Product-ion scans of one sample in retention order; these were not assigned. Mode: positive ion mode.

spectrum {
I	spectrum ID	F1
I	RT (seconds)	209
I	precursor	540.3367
peak_mz,height
86.0489,100
87.0525,6
132.0647,5
155.0474,8
170.1216,2
183.0467,7
199.1533,16
227.1521,7
245.1646,32
246.1678,4
268.1462,15
269.1502,2
296.1436,26
297.1478,4
381.2393,14
382.2437,3
409.2359,9
410.2390,2
}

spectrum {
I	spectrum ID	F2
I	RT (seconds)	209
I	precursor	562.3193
peak_mz,height
86.0488,3
110.0288,3
120.0402,2
136.0375,2
207.0886,3
227.0882,2
245.0949,2
290.1299,2
317.1446,3
318.1266,3
336.1394,19
337.1442,3
403.2240,6
404.2269,1
431.2179,2
449.2300,60
450.2339,16
451.2343,2
559.2544,2
560.2239,4
560.2643,3
562.3201,100
}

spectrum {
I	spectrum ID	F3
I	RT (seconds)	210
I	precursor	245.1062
peak_mz,height
80.9844,7
120.0287,7
121.0363,13
122.0440,6
135.0546,21
137.0228,8
160.0426,7
174.0597,12
176.0397,8
187.0574,22
200.0760,7
201.0496,6
201.0765,7
202.0615,7
213.0779,16
215.0562,44
228.0763,7
229.0740,100
230.0806,58
231.0828,10
243.0910,6
245.1072,73
}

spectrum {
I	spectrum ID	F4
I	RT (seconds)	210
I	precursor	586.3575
peak_mz,height
70.0133,13
86.0489,10
120.0406,25
156.0440,7
183.1206,25
211.1187,35
217.1090,70
218.1119,7
229.1311,84
230.1348,13
233.1422,9
245.1069,100
246.1112,13
261.1395,6
358.2005,55
359.2061,9
376.2116,8
457.2761,8
583.2727,7
584.2342,12
584.3140,8
586.3580,13
}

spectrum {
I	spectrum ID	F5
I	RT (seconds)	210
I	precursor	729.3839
peak_mz,height
86.0488,19
110.0283,9
120.0413,30
147.0093,5
156.0425,5
163.0090,5
226.0949,5
227.0800,4
233.1416,34
234.1445,6
245.0913,100
245.1692,4
246.0947,15
247.0895,5
261.1417,12
314.1940,4
358.1889,5
372.1840,15
726.2775,13
726.3640,18
727.3392,22
729.3787,17
}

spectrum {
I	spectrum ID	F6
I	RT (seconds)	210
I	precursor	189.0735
peak_mz,height
80.9846,13
91.0085,11
117.0169,20
118.0236,26
120.0392,14
121.0360,43
133.0138,15
134.0209,12
144.0437,19
145.0402,37
146.0256,15
146.0475,39
147.0313,22
147.0578,11
148.0413,14
159.0587,39
160.0426,29
160.0670,20
161.0740,24
162.0578,10
175.0312,11
189.0742,100
}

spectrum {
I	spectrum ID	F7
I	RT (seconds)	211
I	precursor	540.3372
peak_mz,height
86.0489,100
87.0528,7
120.0419,3
132.0651,3
136.0388,3
155.0481,6
170.1217,2
183.0468,5
195.0599,3
199.1530,13
227.1517,6
245.1645,20
246.1686,2
268.1465,10
296.1441,27
297.1486,5
381.2400,14
382.2434,3
409.2344,11
410.2359,3
537.2376,4
538.2286,7
}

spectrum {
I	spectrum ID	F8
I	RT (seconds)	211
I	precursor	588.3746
peak_mz,height
70.0140,9
86.0484,10
120.0410,14
183.1200,14
185.1360,12
211.1190,19
213.1350,8
217.1085,63
218.1116,12
226.0963,10
229.1313,35
233.1431,7
245.1070,100
246.1099,19
358.2004,49
359.2032,11
457.2755,8
585.2607,11
586.2438,14
586.2764,15
586.3606,11
588.3675,9
}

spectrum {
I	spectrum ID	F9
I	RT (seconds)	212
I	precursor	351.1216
peak_mz,height
80.9840,9
119.0080,16
136.0380,6
137.0216,5
147.0092,100
148.0136,10
151.0421,6
172.0468,6
190.0585,6
212.0428,5
226.0619,6
248.1190,6
280.1159,21
281.1149,6
308.1111,7
334.0947,5
334.1258,7
336.1111,7
349.1105,9
349.1435,15
349.1794,17
351.1240,13
}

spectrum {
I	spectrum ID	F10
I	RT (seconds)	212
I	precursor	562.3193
peak_mz,height
86.0486,9
110.0288,13
120.0404,13
151.0900,10
183.1196,8
195.0593,7
196.1047,9
207.0868,68
211.1177,8
227.0891,20
245.0920,53
259.1237,7
267.1127,7
336.1401,18
358.1845,22
403.2220,9
449.2309,62
450.2325,11
559.2518,13
560.2260,23
560.2599,22
562.3206,100
}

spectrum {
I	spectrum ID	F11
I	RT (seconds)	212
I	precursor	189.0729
peak_mz,height
110.0182,27
115.0132,31
117.0182,33
118.0259,30
121.0361,58
132.0393,19
133.0132,17
134.0208,21
144.0450,37
145.0417,40
146.0282,43
146.0456,38
147.0324,99
148.0395,34
149.0495,23
159.0351,23
159.0591,50
160.0424,95
161.0765,22
162.0596,37
172.0422,22
189.0742,100
}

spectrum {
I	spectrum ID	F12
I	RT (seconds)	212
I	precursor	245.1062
peak_mz,height
117.0160,25
118.0256,50
121.0354,25
132.0452,33
146.0245,60
153.0327,23
160.0428,42
172.0426,24
174.0611,26
176.0398,26
186.0610,21
187.0652,28
188.0432,23
200.0808,29
201.0669,26
202.0953,24
215.0582,35
228.0717,23
229.0733,26
230.0830,24
243.0909,100
245.1068,52
}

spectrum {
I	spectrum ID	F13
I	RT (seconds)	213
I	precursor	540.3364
peak_mz,height
80.9837,4
86.0490,100
87.0526,9
120.0402,5
132.0638,6
155.0482,9
183.0467,7
195.0577,5
199.1539,15
200.0441,7
227.1524,6
245.1634,25
255.0921,5
268.1465,14
296.1436,28
381.2401,15
409.2386,12
537.2253,7
537.2562,7
537.3393,4
538.1817,7
538.2266,11
}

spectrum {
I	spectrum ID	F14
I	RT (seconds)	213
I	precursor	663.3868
peak_mz,height
70.0134,3
86.0494,3
114.0864,5
142.0502,4
166.0903,7
183.1199,7
194.0895,13
211.1187,4
228.1477,7
298.1588,3
313.1753,7
341.1734,4
408.2181,6
410.2347,3
436.2162,3
568.3478,6
618.3679,3
660.2525,3
660.3153,5
661.2893,6
661.3376,6
663.3883,100
}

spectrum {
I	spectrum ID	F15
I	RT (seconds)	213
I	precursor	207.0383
peak_mz,height
105.0268,24
107.0071,18
119.0092,100
120.0416,21
121.0336,19
133.0264,53
135.0071,33
135.0529,29
148.0411,19
149.0472,17
149.0697,29
160.0430,26
160.0804,21
161.0273,58
162.0564,25
163.0503,20
164.0164,26
164.0378,20
165.0227,20
178.0803,19
205.0709,26
207.0391,41
}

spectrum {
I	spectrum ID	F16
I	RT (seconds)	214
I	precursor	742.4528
peak_mz,height
86.0495,30
120.0414,21
127.0481,20
155.0480,44
183.1195,68
211.1187,100
231.1477,26
284.1212,20
302.1339,25
324.2148,34
399.1932,29
441.3005,80
442.2995,21
484.2854,22
512.2809,21
625.3736,26
739.2980,21
739.3767,28
740.2990,26
740.3325,30
740.4060,26
742.4517,50
}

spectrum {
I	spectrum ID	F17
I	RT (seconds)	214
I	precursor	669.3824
peak_mz,height
86.0492,88
120.0408,18
136.0392,16
176.0405,24
183.1195,21
227.0882,19
241.0617,20
245.1643,33
312.1060,64
342.1223,18
342.1558,17
343.1524,16
346.2588,17
397.2004,97
398.2054,17
425.1936,100
426.1954,30
538.2847,19
666.2828,45
666.3800,31
667.2764,46
667.3729,33
}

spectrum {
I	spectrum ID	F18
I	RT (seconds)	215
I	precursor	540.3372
peak_mz,height
86.0490,100
87.0528,5
120.0409,5
132.0647,5
140.1069,22
151.0904,6
155.0478,9
183.0469,6
199.1531,15
207.0869,25
226.0948,10
227.1523,7
245.1646,34
255.0930,5
268.1469,14
296.1436,31
297.1497,5
329.1574,5
381.2390,17
409.2360,13
537.2314,8
538.2105,13
}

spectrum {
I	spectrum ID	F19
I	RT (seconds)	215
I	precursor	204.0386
peak_mz,height
80.0007,13
80.9843,100
115.0130,14
118.0259,15
123.9999,53
130.0273,23
132.0445,29
144.0449,19
146.0255,23
147.0356,14
148.0407,22
158.0293,23
160.0426,33
161.0503,22
162.0570,24
164.0402,15
174.0607,27
176.0410,25
186.0590,16
187.0645,14
188.0782,17
202.0590,35
}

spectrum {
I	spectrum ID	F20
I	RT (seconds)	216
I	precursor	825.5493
peak_mz,height
86.0492,19
163.0071,18
183.1193,44
211.1184,91
272.1414,27
310.1988,78
393.2406,58
411.2521,77
412.2542,17
492.3149,45
510.3258,41
562.3215,19
581.3654,81
582.3693,30
694.4556,39
822.3248,21
822.3877,26
822.4207,29
822.4724,23
823.3259,29
823.3928,34
825.5499,100
}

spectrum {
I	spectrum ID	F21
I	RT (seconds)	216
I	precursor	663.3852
peak_mz,height
86.0490,47
116.0289,14
120.0404,12
166.0910,17
183.1200,18
199.1535,10
215.1137,12
227.1516,11
228.1479,22
310.1962,12
329.1571,13
338.1948,74
423.2899,45
451.2856,100
452.2885,25
550.3614,27
660.2718,14
660.3065,13
660.3492,13
661.2851,20
661.3781,10
663.3880,75
}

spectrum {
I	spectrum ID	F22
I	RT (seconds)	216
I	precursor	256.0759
peak_mz,height
146.0246,30
149.0705,25
160.0412,52
174.0258,27
184.0491,35
186.0622,25
188.0430,34
198.0662,26
210.0658,31
211.0715,25
212.0429,32
212.0830,32
213.0555,26
214.0580,37
228.0738,28
229.0743,36
238.0632,47
240.0758,26
244.1031,31
254.0614,42
254.0957,49
256.0753,100
}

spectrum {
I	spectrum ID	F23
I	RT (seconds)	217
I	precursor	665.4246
peak_mz,height
86.0488,80
87.0528,4
116.0295,17
185.1358,12
199.1528,13
213.1338,10
215.1140,20
225.0985,5
227.1513,5
310.1971,24
311.1996,4
326.2286,4
338.1942,91
339.1971,18
423.2891,54
424.2914,14
451.2856,100
452.2886,26
522.3623,4
550.3569,20
551.3613,7
663.3856,18
}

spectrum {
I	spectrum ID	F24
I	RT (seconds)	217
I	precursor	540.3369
peak_mz,height
86.0489,100
87.0520,6
114.0868,5
132.0645,4
140.1076,7
155.0480,8
170.1214,4
183.0453,5
195.0587,5
199.1533,14
207.0857,14
227.1158,8
227.1515,8
245.1639,36
246.1707,6
268.1466,13
296.1441,26
297.1461,5
381.2384,11
409.2350,8
537.2387,6
538.2224,11
}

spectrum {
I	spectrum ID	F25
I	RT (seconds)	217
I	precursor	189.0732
peak_mz,height
107.0180,60
108.0259,32
118.0253,14
121.0377,18
130.0272,14
131.0243,20
132.0316,22
133.0371,13
134.0231,15
144.0443,17
145.0407,100
146.0246,23
146.0476,76
147.0320,19
147.0572,38
156.0342,14
160.0406,16
161.0752,24
172.0443,14
174.0583,21
187.0575,17
189.0732,60
}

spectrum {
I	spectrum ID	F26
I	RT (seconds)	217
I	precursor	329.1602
peak_mz,height
80.9842,13
105.0268,14
119.0444,14
123.0037,14
137.0226,28
147.0093,17
161.0281,27
161.0635,15
213.0675,18
233.0753,12
237.1058,12
251.0882,16
253.1020,14
255.1124,13
282.0945,12
284.1096,12
293.1399,20
310.0912,13
310.1271,12
327.1183,15
327.1556,15
329.1595,100
}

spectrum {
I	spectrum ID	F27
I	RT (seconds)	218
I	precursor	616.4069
peak_mz,height
86.0497,11
98.0516,100
120.0409,10
150.0557,11
214.0823,16
215.1281,49
227.1320,11
245.1437,67
246.1451,12
271.1252,23
273.1409,71
274.1429,16
358.2369,12
386.2337,78
387.2355,18
485.3081,37
486.3070,11
540.0032,9
613.2570,12
613.3012,13
614.2513,22
616.4059,58
}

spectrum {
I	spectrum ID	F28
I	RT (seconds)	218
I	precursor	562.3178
peak_mz,height
70.0134,11
86.0492,20
110.0281,12
120.0406,15
136.0390,10
176.0399,13
191.0447,9
195.0605,9
226.0969,13
233.1043,11
267.1142,22
336.1385,13
403.2230,9
449.2295,41
450.2334,12
559.2123,9
559.2450,12
559.3010,11
560.2217,28
560.2683,20
560.3349,10
562.3210,100
}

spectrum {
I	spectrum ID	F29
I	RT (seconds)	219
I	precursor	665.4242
peak_mz,height
86.0488,96
116.0302,25
166.0902,20
185.1359,13
194.0897,29
199.1531,16
213.1354,13
215.1139,21
227.1505,11
229.1309,28
310.1969,33
313.1750,11
326.2282,11
338.1940,100
339.1968,24
423.2887,57
424.2939,13
451.2849,95
452.2884,28
550.3571,20
569.3305,19
663.3879,34
}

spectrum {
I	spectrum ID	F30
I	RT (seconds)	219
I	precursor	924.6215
peak_mz,height
197.1009,14
211.1184,11
310.1972,53
311.1994,9
381.2746,9
393.2392,15
409.2714,28
411.2515,14
492.3135,25
510.3250,40
511.3265,12
581.3666,16
591.3859,28
592.3884,9
609.3969,31
610.4016,11
680.4358,57
681.4395,20
694.4539,11
793.5233,33
794.5276,15
924.6202,100
}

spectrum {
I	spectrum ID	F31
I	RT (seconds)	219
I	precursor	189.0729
peak_mz,height
95.0045,17
107.0172,10
108.0244,6
118.0232,10
120.0408,5
121.0363,7
130.0264,5
131.0232,21
132.0308,27
133.0159,5
133.0367,8
134.0214,5
145.0407,100
146.0480,74
147.0336,12
147.0560,36
148.0392,6
159.0576,8
161.0735,7
162.0582,7
187.0582,7
189.0737,63
}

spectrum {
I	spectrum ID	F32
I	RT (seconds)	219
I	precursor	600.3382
peak_mz,height
86.0485,22
116.0300,22
120.0406,100
121.0440,6
195.0602,3
197.1015,9
211.1155,3
225.0994,7
229.1302,10
231.1260,4
233.1414,4
259.1223,4
261.1400,3
344.1846,7
345.1823,3
372.1813,30
373.1824,8
457.2768,5
485.2708,4
597.2593,7
597.3349,4
598.2584,9
}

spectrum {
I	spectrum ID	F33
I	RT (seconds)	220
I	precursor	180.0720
peak_mz,height
91.0079,3
106.0222,3
109.0114,8
111.0127,3
118.0251,11
119.0328,5
120.0055,3
124.0367,9
130.0259,4
133.0147,24
134.0226,9
136.0392,3
137.0317,5
146.0249,14
147.0328,100
148.0355,8
150.0561,4
160.0418,3
162.0589,39
163.0625,4
165.0465,4
180.0728,20
}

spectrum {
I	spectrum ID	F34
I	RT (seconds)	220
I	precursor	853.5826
peak_mz,height
98.0517,27
211.1535,30
237.1372,16
239.1523,28
338.2298,45
339.2350,8
421.2730,17
439.2847,62
440.2881,14
520.3471,35
521.3461,11
538.3573,60
539.3618,16
609.3967,100
610.3992,33
722.4839,35
723.4867,14
850.3663,8
850.4755,16
851.4188,11
851.4716,11
853.5825,64
}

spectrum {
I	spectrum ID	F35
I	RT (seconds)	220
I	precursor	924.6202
peak_mz,height
197.1012,14
211.1182,13
310.1966,60
311.1996,9
381.2756,13
393.2399,19
409.2727,32
411.2520,15
492.3130,28
510.3250,43
511.3272,15
581.3657,19
591.3859,30
592.3902,10
609.3963,34
610.4009,9
680.4377,60
681.4394,22
694.4498,9
793.5246,35
794.5262,15
924.6221,100
}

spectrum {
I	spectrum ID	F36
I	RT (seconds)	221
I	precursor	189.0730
peak_mz,height
91.0077,9
95.0033,14
107.0191,13
118.0247,11
125.0310,8
130.0263,11
131.0219,18
132.0305,24
133.0143,8
133.0399,11
144.0446,9
145.0406,100
146.0484,62
147.0329,16
147.0553,30
148.0393,10
159.0580,9
160.0450,12
161.0741,10
172.0470,7
174.0479,16
189.0730,66
}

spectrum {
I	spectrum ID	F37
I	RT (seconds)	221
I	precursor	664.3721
peak_mz,height
70.0134,6
86.0486,26
116.0308,7
166.0911,12
183.1197,5
194.0888,11
215.1141,5
229.1308,32
310.1983,8
313.1764,7
322.1602,5
338.1942,23
408.2214,8
423.2866,12
451.2841,23
452.2893,5
551.2841,7
661.3200,6
661.3948,5
662.2906,9
662.3934,6
664.3721,100
}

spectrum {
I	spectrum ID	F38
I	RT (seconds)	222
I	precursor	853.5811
peak_mz,height
98.0527,29
181.1402,25
183.1205,26
193.1419,20
211.1187,21
211.1553,25
237.1374,59
239.1530,51
338.2286,58
421.2720,20
439.2830,64
520.3451,33
538.3563,64
609.3954,100
610.4002,40
722.4827,40
850.4033,23
850.4890,47
851.3481,24
851.4269,32
851.4855,37
853.5777,75
}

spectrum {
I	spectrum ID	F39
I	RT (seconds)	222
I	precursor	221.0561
peak_mz,height
80.9836,16
111.0022,100
120.0411,21
121.0251,13
123.0532,16
133.0173,14
139.0025,49
144.0442,17
148.0404,17
149.0157,13
160.0494,15
161.0724,14
162.0563,13
164.0737,16
174.0618,14
176.0366,18
177.0447,27
190.0568,14
191.0667,16
192.0747,31
219.0601,24
221.0555,32
}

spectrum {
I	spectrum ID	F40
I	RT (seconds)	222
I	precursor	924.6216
peak_mz,height
197.1008,19
211.1181,16
310.1972,62
326.2293,24
377.1721,15
381.2726,17
393.2411,19
409.2712,35
411.2540,16
439.3196,18
492.3163,26
510.3257,39
511.3275,14
581.3650,17
591.3859,26
609.3977,37
680.4386,58
681.4400,25
793.5255,33
794.5256,17
922.5129,20
924.6212,100
}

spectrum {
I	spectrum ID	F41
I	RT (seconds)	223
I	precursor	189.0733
peak_mz,height
95.0029,31
107.0167,29
108.0262,16
115.0124,16
117.0160,17
118.0258,22
121.0369,19
130.0277,21
131.0236,29
132.0350,18
133.0139,24
133.0383,20
144.0413,14
145.0405,100
146.0240,23
146.0484,73
147.0322,31
147.0569,57
160.0649,13
161.0737,23
162.0611,23
189.0740,87
}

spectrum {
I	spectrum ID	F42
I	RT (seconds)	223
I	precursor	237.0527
peak_mz,height
112.9808,41
127.0009,23
135.0664,18
136.0389,14
136.0756,41
148.0785,42
149.0803,15
150.0445,23
154.9998,100
163.0801,12
172.0438,12
176.0774,38
190.0947,20
191.1151,33
192.1129,12
194.0900,44
206.0786,25
207.0379,12
218.0939,13
220.0494,12
235.0727,20
235.1240,13
}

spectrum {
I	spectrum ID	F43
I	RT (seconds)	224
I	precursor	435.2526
peak_mz,height
86.0484,2
116.0298,6
151.0885,34
152.0918,4
179.0887,8
195.0599,2
204.0742,2
207.0870,100
208.0907,13
209.0947,2
222.0862,8
229.1301,8
277.1733,2
289.1707,3
292.1862,6
335.1811,33
336.1833,6
433.1786,4
433.2058,4
433.2643,3
435.2572,5
}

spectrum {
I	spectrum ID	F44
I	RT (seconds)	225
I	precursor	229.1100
peak_mz,height
79.0052,7
80.9850,5
97.0309,6
103.0095,7
105.0268,81
106.0304,5
110.0050,13
125.0320,100
126.0350,6
158.0619,4
161.0384,10
172.0460,4
184.0466,4
186.0635,5
200.0418,5
210.0681,7
211.0619,4
212.0794,4
213.0769,5
227.0584,4
227.0930,4
229.1104,24
}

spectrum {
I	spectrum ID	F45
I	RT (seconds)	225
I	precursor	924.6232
peak_mz,height
197.1005,14
211.1186,10
310.1973,38
326.2303,13
377.1719,18
381.2771,12
393.2420,9
409.2721,22
411.2507,12
439.3197,18
492.3141,25
510.3262,37
511.3326,11
581.3743,14
591.3846,21
609.3964,26
610.4026,9
680.4364,40
681.4416,18
793.5243,29
794.5244,13
924.6226,100
}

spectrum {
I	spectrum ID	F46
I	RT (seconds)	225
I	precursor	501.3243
peak_mz,height
86.0496,66
120.0408,21
156.1050,16
157.1011,34
158.0846,87
185.0988,19
186.0831,100
187.0810,15
193.0682,16
195.0583,27
211.1178,31
214.0932,17
216.0822,25
244.0754,31
245.1669,26
257.1308,62
258.1318,21
270.0935,16
372.1320,15
498.1981,32
499.2152,52
499.2621,34
}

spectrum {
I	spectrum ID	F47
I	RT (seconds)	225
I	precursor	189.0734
peak_mz,height
91.0074,32
107.0183,18
108.0255,17
115.0136,32
118.0238,21
121.0352,16
130.0262,17
131.0234,29
132.0310,19
144.0461,26
145.0406,93
146.0250,17
146.0483,72
147.0341,23
147.0559,33
148.0169,19
148.0377,14
161.0738,19
162.0594,14
173.0292,16
174.0494,27
189.0736,100
}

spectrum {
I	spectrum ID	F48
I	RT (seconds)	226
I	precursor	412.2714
peak_mz,height
70.0137,25
80.9840,3
86.0505,4
96.0010,4
137.0230,3
140.1084,7
151.0417,4
154.0892,100
155.0913,9
182.0879,67
183.0908,10
183.1205,7
195.0616,6
280.1151,3
306.0961,3
392.1414,4
394.1579,4
396.1721,3
410.1536,13
410.1906,11
410.2567,6
412.2715,6
}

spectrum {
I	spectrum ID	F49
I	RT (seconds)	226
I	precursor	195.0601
peak_mz,height
83.0119,6
108.9973,3
110.0295,20
123.0038,12
125.0321,5
138.0298,100
139.0331,7
195.0602,30
}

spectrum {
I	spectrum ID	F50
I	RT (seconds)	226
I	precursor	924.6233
peak_mz,height
197.1014,15
211.1187,13
310.1977,34
326.2324,16
377.1725,18
381.2759,8
393.2394,15
409.2720,21
411.2507,10
439.3188,13
492.3157,20
510.3279,31
552.4114,10
581.3657,15
591.3879,15
609.3979,24
680.4399,38
681.4400,15
793.5253,24
794.5253,11
922.4731,10
924.6209,100
}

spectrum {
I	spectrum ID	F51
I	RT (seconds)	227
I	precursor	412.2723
peak_mz,height
70.0133,23
86.0492,8
110.0167,5
136.0399,5
137.0243,6
151.0418,6
154.0892,100
155.0922,7
182.0884,72
183.0909,11
195.0609,11
202.0596,5
255.0941,5
351.1134,5
392.1396,7
393.1382,5
395.1556,5
396.1751,5
410.1528,17
410.1938,16
410.2587,12
412.2758,7
}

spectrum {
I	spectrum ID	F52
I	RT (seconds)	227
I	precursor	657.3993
peak_mz,height
70.0132,11
86.0492,13
120.0406,8
158.0847,6
183.1205,43
211.1186,30
217.1099,22
228.1477,100
229.1506,12
245.1060,20
283.1476,60
284.1510,13
342.1645,7
375.2295,7
430.2268,15
455.2597,6
472.2862,10
654.2973,11
654.3389,8
655.2426,7
655.3052,10
655.3866,7
}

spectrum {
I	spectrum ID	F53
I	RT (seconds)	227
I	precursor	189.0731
peak_mz,height
91.0082,16
95.0048,19
115.0140,28
117.0177,18
118.0267,19
121.0372,16
130.0281,23
131.0201,18
132.0415,34
144.0472,17
145.0403,75
146.0243,24
146.0480,55
147.0353,29
147.0540,36
148.0389,25
159.0609,22
160.0422,21
162.0574,20
170.0296,24
172.0482,17
189.0732,100
}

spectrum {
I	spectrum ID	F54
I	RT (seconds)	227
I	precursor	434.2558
peak_mz,height
80.9850,9
86.0487,15
116.0289,10
120.0421,26
151.0424,11
151.0901,32
160.0426,9
178.0568,9
179.0883,14
182.0898,10
188.0437,9
195.0598,14
207.0873,93
213.1340,16
222.0861,29
289.1711,15
335.1815,100
336.1849,22
431.1911,11
432.1738,32
432.3037,15
434.2558,92
}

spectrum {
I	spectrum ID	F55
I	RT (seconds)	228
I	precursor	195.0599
peak_mz,height
83.0121,5
108.9969,4
110.0293,22
123.0035,11
125.0322,11
138.0296,100
139.0326,7
195.0601,26
}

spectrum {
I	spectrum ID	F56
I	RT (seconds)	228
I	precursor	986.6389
peak_mz,height
128.1049,2
180.0720,2
229.1326,1
293.1690,2
320.1458,1
329.1943,1
364.2467,1
392.2452,1
442.2834,2
473.2716,1
493.3012,2
555.3720,3
556.3814,1
574.3651,1
592.3698,1
663.4102,1
668.4659,2
669.4682,1
983.4995,2
983.5977,1
984.5169,2
986.6395,100
}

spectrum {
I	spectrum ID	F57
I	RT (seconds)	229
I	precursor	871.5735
peak_mz,height
86.0489,6
155.0480,5
185.1366,5
199.1544,5
213.1350,33
227.1515,18
281.2044,6
320.1459,57
321.1489,11
326.2305,91
327.2337,17
340.2477,18
411.3252,17
433.2373,15
439.3214,100
440.3261,28
453.3377,13
507.3875,5
524.4149,13
552.4109,58
553.4149,19
871.5710,13
}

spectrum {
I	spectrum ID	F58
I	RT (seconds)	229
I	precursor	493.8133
peak_mz,height
72.0294,19
86.0495,100
120.0411,20
128.1048,79
132.0653,33
152.0738,17
157.0995,23
180.0731,30
195.0604,39
205.1076,21
233.1054,47
245.1642,33
250.0973,19
251.1158,16
258.0945,18
293.1691,35
474.1847,23
478.1956,19
491.2209,81
491.2859,37
492.1627,56
492.2154,93
}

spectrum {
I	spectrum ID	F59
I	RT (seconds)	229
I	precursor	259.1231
peak_mz,height
98.9305,29
118.0242,33
135.0535,31
147.0548,32
149.0724,80
158.0614,32
163.0917,73
170.0651,50
173.0604,27
190.0574,44
201.0794,49
215.0728,30
215.0931,29
216.0756,47
229.0738,80
230.0926,30
241.0763,30
243.0920,100
244.0981,80
257.0731,80
257.1080,39
259.1260,94
}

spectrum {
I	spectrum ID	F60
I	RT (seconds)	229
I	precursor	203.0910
peak_mz,height
95.0037,11
121.0362,100
122.0422,17
130.0262,9
133.0388,9
144.0451,9
145.0405,43
146.0260,9
146.0482,24
147.0310,10
147.0550,6
158.0278,6
159.0583,51
160.0422,12
160.0666,45
161.0522,8
161.0736,28
162.0570,6
170.0531,7
175.0931,7
186.0637,7
203.0922,57
}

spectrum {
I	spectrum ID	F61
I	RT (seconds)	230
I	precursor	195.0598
peak_mz,height
83.0122,5
108.9977,3
110.0291,21
123.0033,12
125.0323,3
138.0296,100
139.0324,5
195.0602,28
}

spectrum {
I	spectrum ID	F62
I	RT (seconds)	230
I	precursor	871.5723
peak_mz,height
86.0499,8
155.0465,5
185.1374,6
213.1342,32
227.1518,13
281.2029,6
320.1456,58
321.1490,10
326.2296,87
327.2318,18
340.2470,19
411.3253,17
433.2374,13
434.2412,5
439.3204,100
440.3244,22
453.3372,13
524.4138,12
552.4106,54
553.4121,15
869.4227,5
871.5703,11
}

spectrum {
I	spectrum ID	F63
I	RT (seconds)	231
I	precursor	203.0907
peak_mz,height
95.0048,12
107.0176,11
118.0241,18
121.0360,86
122.0430,26
129.0305,16
131.0332,11
132.0415,15
133.0388,13
135.0541,42
145.0402,45
146.0461,35
147.0325,18
159.0590,85
160.0427,25
160.0663,51
161.0479,10
161.0748,32
162.0618,12
174.0609,21
175.0920,11
203.0911,100
}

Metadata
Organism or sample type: Paenibacillus peoriae
Mass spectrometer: impact HD
Preparation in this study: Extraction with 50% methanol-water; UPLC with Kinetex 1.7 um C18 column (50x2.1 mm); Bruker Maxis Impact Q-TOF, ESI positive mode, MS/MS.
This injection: time: day 7; material: ground coffee culture extract; extract: 50% methanol in water
Dataset: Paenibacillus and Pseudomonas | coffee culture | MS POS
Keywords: Coffee, Microbial culture
